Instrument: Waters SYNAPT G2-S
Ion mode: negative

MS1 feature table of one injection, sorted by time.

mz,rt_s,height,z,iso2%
365.073,650,3.7e2,-,-
383.317,650,2.7e2,-,-
571.290,650,2.5e2,-,-
349.108,650,2.4e2,-,-
283.135,650,2.4e2,-,-
437.206,651,4.9e2,-,-
399.180,651,2.7e2,-,-
135.970,652,3.8e2,-,-
836.582,653,1.1e3,-,-
197.950,653,4.0e2,-,-
353.142,655,4.6e2,1,-
667.518,655,3.1e2,-,-
218.987,656,2.6e2,-,-
529.065,657,3.5e2,1,-
306.920,662,2.4e2,-,-
280.974,664,3.7e2,-,-
312.174,665,2.6e2,-,-
147.067,665,2.4e2,-,-
391.226,665,2.3e2,-,-
545.316,666,3.9e2,-,-
541.030,666,3.6e2,-,-
180.957,666,2.2e2,-,-
153.019,667,2.5e2,-,-
377.162,668,8.0e2,1,-
168.002,669,3.2e2,-,-
319.158,670,5.9e2,-,-
248.972,670,2.1e2,-,-
279.163,672,2.8e3,1,-
296.948,672,2.0e2,-,-
109.933,673,3.6e2,-,-
232.978,673,2.2e2,-,-
131.036,674,3.3e2,-,-
837.586,674,2.9e2,-,-
178.051,675,2.6e2,-,-
147.068,676,4.0e2,-,-
191.951,676,3.3e2,-,-
106.041,677,3.2e2,-,-
327.126,677,2.5e2,-,-
529.071,677,2.1e2,-,-
365.141,678,4.1e2,-,-
